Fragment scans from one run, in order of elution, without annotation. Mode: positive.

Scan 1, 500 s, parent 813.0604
x: 184.0729 | I: 999; x: 185.0765 | I: 33; x: 252.2672 | I: 28; x: 264.2690 | I: 379; x: 265.2708 | I: 67; x: 282.2805 | I: 47; x: 602.6165 | I: 35; x: 614.6245 | I: 110; x: 615.6292 | I: 98; x: 616.6395 | I: 25; x: 632.6364 | I: 356; x: 633.6377 | I: 349; x: 650.6456 | I: 57; x: 651.6476 | I: 36; x: 794.6881 | I: 770; x: 795.6915 | I: 718; x: 811.0477 | I: 87

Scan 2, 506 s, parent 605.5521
x: 95.0848 | I: 9; x: 252.2678 | I: 36; x: 253.2708 | I: 26; x: 264.2686 | I: 390; x: 265.2719 | I: 336; x: 267.2693 | I: 8; x: 282.2794 | I: 61; x: 283.2825 | I: 45; x: 340.3597 | I: 8; x: 341.3611 | I: 13; x: 575.5954 | I: 28; x: 587.5962 | I: 109; x: 603.6625 | I: 13; x: 605.5558 | I: 999

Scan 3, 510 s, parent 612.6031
x: 262.2539 | I: 19; x: 264.2690 | I: 662; x: 283.2619 | I: 15; x: 339.2895 | I: 21; x: 577.5224 | I: 104; x: 612.6097 | I: 999

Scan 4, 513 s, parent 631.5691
x: 250.2518 | I: 103; x: 251.2563 | I: 62; x: 252.2683 | I: 25; x: 262.2531 | I: 999; x: 263.2561 | I: 738; x: 264.2685 | I: 239; x: 265.2715 | I: 196; x: 280.2634 | I: 150; x: 281.2670 | I: 98; x: 282.2785 | I: 34; x: 283.2807 | I: 30; x: 368.3914 | I: 26; x: 369.3927 | I: 29; x: 601.6110 | I: 109; x: 613.6108 | I: 378; x: 629.6044 | I: 40; x: 631.5635 | I: 130

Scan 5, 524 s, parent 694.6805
x: 59.0618 | I: 27; x: 309.2773 | I: 33; x: 311.2929 | I: 82; x: 397.3345 | I: 38; x: 421.3336 | I: 25; x: 435.3478 | I: 35; x: 579.5362 | I: 999; x: 659.5967 | I: 31; x: 676.6606 | I: 25; x: 690.6349 | I: 30; x: 694.6734 | I: 493

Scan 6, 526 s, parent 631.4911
x: 264.2680 | I: 10; x: 275.1997 | I: 12; x: 293.2130 | I: 121; x: 294.2119 | I: 18; x: 295.2232 | I: 13; x: 614.3597 | I: 8; x: 629.4459 | I: 6; x: 629.4990 | I: 6; x: 631.4916 | I: 999

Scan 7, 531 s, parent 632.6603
x: 252.2682 | I: 108; x: 264.2687 | I: 999; x: 278.2840 | I: 70; x: 282.2790 | I: 167; x: 292.2999 | I: 28; x: 368.3886 | I: 33; x: 602.6246 | I: 61; x: 614.6251 | I: 216

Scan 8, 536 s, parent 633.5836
x: 252.2673 | I: 102; x: 253.2710 | I: 66; x: 264.2681 | I: 999; x: 265.2715 | I: 772; x: 282.2781 | I: 155; x: 283.2816 | I: 130; x: 368.3904 | I: 27; x: 369.3917 | I: 33; x: 603.6277 | I: 84; x: 615.6283 | I: 319; x: 631.6002 | I: 24; x: 633.5813 | I: 24

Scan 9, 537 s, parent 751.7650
x: 88.1140 | I: 227; x: 89.1170 | I: 46; x: 102.1286 | I: 260; x: 264.2682 | I: 79; x: 310.3083 | I: 86; x: 311.3134 | I: 65; x: 323.2020 | I: 297; x: 341.2099 | I: 297; x: 362.2802 | I: 47; x: 383.2182 | I: 287; x: 432.3668 | I: 51; x: 439.3203 | I: 51; x: 450.3634 | I: 52; x: 632.6304 | I: 450; x: 650.6483 | I: 307; x: 691.5604 | I: 96; x: 709.5469 | I: 484; x: 710.3880 | I: 845; x: 711.3794 | I: 999; x: 711.4216 | I: 65; x: 734.5884 | I: 66; x: 751.7604 | I: 958

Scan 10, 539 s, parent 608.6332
x: 268.3004 | I: 310; x: 286.3099 | I: 39; x: 294.2144 | I: 30; x: 313.1422 | I: 31; x: 340.3553 | I: 136; x: 368.3829 | I: 11; x: 552.3450 | I: 27; x: 590.6261 | I: 330; x: 591.4874 | I: 28; x: 591.5732 | I: 247; x: 591.6302 | I: 56; x: 608.6369 | I: 999

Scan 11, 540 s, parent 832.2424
x: 147.0648 | I: 7; x: 184.0724 | I: 18; x: 207.0293 | I: 8; x: 221.0826 | I: 43; x: 239.0947 | I: 10; x: 266.9994 | I: 14; x: 281.0505 | I: 77; x: 285.0081 | I: 7; x: 295.1031 | I: 10; x: 299.0608 | I: 21; x: 341.0175 | I: 32; x: 353.9422 | I: 6; x: 355.0692 | I: 287; x: 359.0277 | I: 8; x: 400.9836 | I: 9; x: 415.0352 | I: 27; x: 429.0872 | I: 49; x: 503.1069 | I: 41; x: 577.1292 | I: 19; x: 649.5192 | I: 8; x: 773.5097 | I: 11; x: 815.2197 | I: 6; x: 829.5491 | I: 7; x: 832.2422 | I: 999

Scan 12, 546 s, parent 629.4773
x: 95.0875 | I: 13; x: 109.0991 | I: 10; x: 123.1185 | I: 6; x: 125.0951 | I: 17; x: 133.0973 | I: 12; x: 205.1554 | I: 10; x: 247.2413 | I: 5; x: 257.1857 | I: 11; x: 264.2667 | I: 126; x: 265.2699 | I: 77; x: 273.1844 | I: 6; x: 275.1948 | I: 6; x: 275.2139 | I: 17; x: 278.2768 | I: 6; x: 279.2771 | I: 9; x: 292.3020 | I: 12; x: 293.2109 | I: 49; x: 339.2856 | I: 10; x: 341.2941 | I: 13; x: 524.4717 | I: 12; x: 611.4617 | I: 32; x: 629.4787 | I: 999

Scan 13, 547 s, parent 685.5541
x: 183.1729 | I: 11; x: 299.1976 | I: 12; x: 317.2090 | I: 69; x: 369.3517 | I: 12; x: 384.3195 | I: 13; x: 411.3471 | I: 107; x: 412.3505 | I: 167; x: 439.3787 | I: 115; x: 440.3813 | I: 199; x: 467.4099 | I: 157; x: 468.4131 | I: 367; x: 495.4413 | I: 45; x: 496.4457 | I: 131; x: 523.4723 | I: 18; x: 524.4766 | I: 75; x: 552.5063 | I: 8; x: 683.3566 | I: 9; x: 685.5555 | I: 999

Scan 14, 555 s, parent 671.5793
x: 135.1169 | I: 27; x: 147.1165 | I: 48; x: 161.1315 | I: 45; x: 175.1441 | I: 34; x: 189.1649 | I: 45; x: 203.1786 | I: 29; x: 215.1807 | I: 28; x: 243.2101 | I: 33; x: 285.2396 | I: 552; x: 303.2496 | I: 546; x: 367.3330 | I: 81; x: 369.3512 | I: 999; x: 559.4579 | I: 32; x: 636.6091 | I: 42; x: 653.5867 | I: 36; x: 669.4579 | I: 30

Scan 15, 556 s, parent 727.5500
x: 281.2809 | I: 22; x: 300.3003 | I: 16; x: 359.2073 | I: 20; x: 360.3514 | I: 217; x: 478.3392 | I: 10; x: 640.6287 | I: 423; x: 709.5567 | I: 10; x: 727.5492 | I: 999

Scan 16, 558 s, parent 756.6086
x: 184.0719 | I: 50; x: 264.2693 | I: 19; x: 337.2426 | I: 179; x: 355.2506 | I: 63; x: 373.2595 | I: 9; x: 397.2959 | I: 26; x: 416.3054 | I: 16; x: 474.4647 | I: 12; x: 500.4798 | I: 10; x: 696.5856 | I: 352; x: 697.4802 | I: 9; x: 714.6000 | I: 22; x: 715.4593 | I: 11; x: 741.6033 | I: 29; x: 754.1723 | I: 19; x: 756.6105 | I: 999

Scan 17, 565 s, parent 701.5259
x: 184.0724 | I: 6; x: 319.2259 | I: 6; x: 439.3788 | I: 9; x: 445.3850 | I: 7; x: 467.4100 | I: 8; x: 473.4164 | I: 11; x: 495.4431 | I: 11; x: 501.4494 | I: 18; x: 529.4871 | I: 8; x: 581.5389 | I: 6; x: 603.5253 | I: 13; x: 683.5443 | I: 7; x: 699.3455 | I: 7; x: 701.5276 | I: 999

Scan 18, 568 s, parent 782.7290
x: 88.1121 | I: 213; x: 124.9996 | I: 27; x: 184.0724 | I: 967; x: 264.2682 | I: 121; x: 502.3929 | I: 29; x: 502.4978 | I: 96; x: 523.4702 | I: 96; x: 551.5012 | I: 294; x: 577.5175 | I: 53; x: 599.4972 | I: 146; x: 599.5607 | I: 28; x: 723.4920 | I: 201; x: 782.7323 | I: 999

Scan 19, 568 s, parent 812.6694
x: 184.0723 | I: 338; x: 185.0732 | I: 14; x: 197.0795 | I: 57; x: 311.2362 | I: 15; x: 467.4101 | I: 96; x: 491.4160 | I: 17; x: 493.4276 | I: 25; x: 513.3882 | I: 21; x: 539.4119 | I: 48; x: 573.4946 | I: 40; x: 575.5062 | I: 38; x: 589.5198 | I: 47; x: 597.4866 | I: 8; x: 599.4916 | I: 15; x: 601.5138 | I: 22; x: 623.5104 | I: 29; x: 627.5340 | I: 17; x: 629.5355 | I: 16; x: 777.6252 | I: 12; x: 782.6394 | I: 12; x: 795.6318 | I: 85; x: 795.6653 | I: 24; x: 809.9789 | I: 18; x: 812.6693 | I: 999

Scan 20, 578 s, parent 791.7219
x: 261.2207 | I: 69; x: 262.2246 | I: 52; x: 491.4096 | I: 446; x: 492.4131 | I: 661; x: 493.4252 | I: 707; x: 494.4293 | I: 999; x: 495.4420 | I: 431; x: 496.4446 | I: 685; x: 517.4249 | I: 433; x: 518.4289 | I: 786; x: 519.4406 | I: 180; x: 520.4443 | I: 350; x: 521.4594 | I: 49; x: 522.4599 | I: 98; x: 545.4565 | I: 187; x: 546.4602 | I: 601; x: 547.4741 | I: 92; x: 548.4774 | I: 200; x: 573.4876 | I: 319; x: 574.4919 | I: 896; x: 575.5031 | I: 206; x: 576.5074 | I: 509; x: 601.5192 | I: 192; x: 602.5233 | I: 669; x: 604.5380 | I: 84; x: 756.6583 | I: 131; x: 774.6696 | I: 520; x: 789.1443 | I: 51

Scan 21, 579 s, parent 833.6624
x: 184.0709 | I: 25; x: 185.0758 | I: 5; x: 553.4171 | I: 9; x: 555.4372 | I: 9; x: 650.5208 | I: 24; x: 774.4974 | I: 15; x: 774.5217 | I: 13; x: 774.5784 | I: 13; x: 807.6518 | I: 5; x: 816.6685 | I: 14; x: 830.9781 | I: 7; x: 833.6625 | I: 999

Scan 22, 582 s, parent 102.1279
x: 57.0724 | I: 27; x: 58.0676 | I: 250; x: 60.0472 | I: 501; x: 60.0838 | I: 419; x: 72.0830 | I: 42; x: 74.0979 | I: 125; x: 102.1291 | I: 999

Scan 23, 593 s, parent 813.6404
x: 184.0722 | I: 158; x: 185.0752 | I: 11; x: 262.2458 | I: 5; x: 264.2697 | I: 15; x: 265.2710 | I: 7; x: 530.5257 | I: 5; x: 531.5340 | I: 22; x: 557.4582 | I: 10; x: 571.4608 | I: 7; x: 613.6029 | I: 7; x: 795.6743 | I: 19; x: 811.0378 | I: 15; x: 813.6366 | I: 999

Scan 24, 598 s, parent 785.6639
x: 184.0720 | I: 117; x: 185.0741 | I: 17; x: 503.4061 | I: 10; x: 531.4385 | I: 6; x: 783.1154 | I: 6; x: 785.6642 | I: 999

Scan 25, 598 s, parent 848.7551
x: 261.2223 | I: 16; x: 497.4342 | I: 10; x: 525.4741 | I: 11; x: 547.4647 | I: 29; x: 548.4691 | I: 60; x: 549.4818 | I: 104; x: 550.4832 | I: 109; x: 551.4913 | I: 105; x: 552.4971 | I: 42; x: 553.5012 | I: 30; x: 571.4725 | I: 14; x: 573.4812 | I: 26; x: 574.4821 | I: 37; x: 575.4911 | I: 52; x: 576.5016 | I: 41; x: 577.5037 | I: 37; x: 579.5194 | I: 11; x: 599.5026 | I: 24; x: 600.5045 | I: 14; x: 601.5104 | I: 46; x: 602.5132 | I: 54; x: 603.5187 | I: 61; x: 604.5287 | I: 11; x: 605.5327 | I: 14; x: 813.7224 | I: 15; x: 827.7123 | I: 48; x: 831.7269 | I: 108; x: 848.7537 | I: 999

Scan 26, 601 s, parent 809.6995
x: 184.0720 | I: 65; x: 261.2195 | I: 21; x: 313.2722 | I: 17; x: 479.4339 | I: 13; x: 497.4349 | I: 16; x: 499.4468 | I: 11; x: 509.4524 | I: 15; x: 510.4625 | I: 16; x: 511.4635 | I: 22; x: 512.4689 | I: 13; x: 522.4631 | I: 12; x: 527.4128 | I: 17; x: 529.4240 | I: 14; x: 533.4570 | I: 12; x: 535.4741 | I: 25; x: 536.4719 | I: 19; x: 537.4778 | I: 15; x: 549.4828 | I: 25; x: 550.4912 | I: 13; x: 551.4954 | I: 12; x: 561.4877 | I: 12; x: 564.4953 | I: 11; x: 566.5190 | I: 11; x: 626.5820 | I: 14; x: 750.5167 | I: 22; x: 750.5757 | I: 18; x: 791.7731 | I: 14; x: 809.7015 | I: 999

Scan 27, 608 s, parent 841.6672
x: 236.2371 | I: 6; x: 261.2210 | I: 8; x: 262.2526 | I: 8; x: 264.2678 | I: 14; x: 265.2725 | I: 6; x: 537.4934 | I: 5; x: 559.4713 | I: 6; x: 559.5664 | I: 8; x: 563.5019 | I: 15; x: 584.5755 | I: 5; x: 585.4874 | I: 15; x: 585.5817 | I: 10; x: 587.5956 | I: 5; x: 599.5026 | I: 11; x: 613.6112 | I: 6; x: 823.7172 | I: 24; x: 841.6707 | I: 999

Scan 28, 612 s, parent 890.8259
x: 88.1122 | I: 9; x: 236.2366 | I: 25; x: 250.2538 | I: 6; x: 264.2676 | I: 101; x: 364.3577 | I: 10; x: 549.4870 | I: 14; x: 575.5013 | I: 11; x: 577.5153 | I: 9; x: 579.5319 | I: 75; x: 585.4824 | I: 7; x: 586.5908 | I: 146; x: 587.5001 | I: 5; x: 589.4645 | I: 5; x: 589.5224 | I: 6; x: 590.5237 | I: 11; x: 591.4810 | I: 6; x: 602.5151 | I: 6; x: 603.5352 | I: 13; x: 617.5105 | I: 9; x: 872.8353 | I: 12; x: 873.7552 | I: 20; x: 884.7866 | I: 7; x: 887.8316 | I: 12; x: 887.9807 | I: 8; x: 890.8323 | I: 999

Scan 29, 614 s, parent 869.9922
x: 236.2334 | I: 266; x: 251.2500 | I: 112; x: 264.2671 | I: 426; x: 265.2684 | I: 413; x: 266.2719 | I: 241; x: 313.2739 | I: 137; x: 337.2754 | I: 233; x: 339.2907 | I: 104; x: 525.4791 | I: 226; x: 549.4900 | I: 629; x: 551.5005 | I: 331; x: 571.4681 | I: 502; x: 573.4860 | I: 999; x: 575.5065 | I: 579; x: 579.5281 | I: 186; x: 586.4844 | I: 136; x: 586.5801 | I: 136; x: 587.5050 | I: 205; x: 587.5927 | I: 556; x: 588.5948 | I: 678; x: 589.5907 | I: 154; x: 597.4857 | I: 555; x: 599.5032 | I: 758; x: 600.5173 | I: 103; x: 601.5189 | I: 138; x: 603.5273 | I: 190; x: 853.7274 | I: 611; x: 867.9471 | I: 124

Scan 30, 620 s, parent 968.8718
x: 88.1121 | I: 151; x: 576.5138 | I: 5; x: 577.5156 | I: 9; x: 589.5222 | I: 10; x: 599.5048 | I: 7; x: 601.5158 | I: 14; x: 625.5199 | I: 10; x: 653.5595 | I: 5; x: 919.7592 | I: 9; x: 950.9024 | I: 17; x: 965.6896 | I: 6; x: 968.8663 | I: 999

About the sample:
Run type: pooled QC
Method: QTOF positive mode
Data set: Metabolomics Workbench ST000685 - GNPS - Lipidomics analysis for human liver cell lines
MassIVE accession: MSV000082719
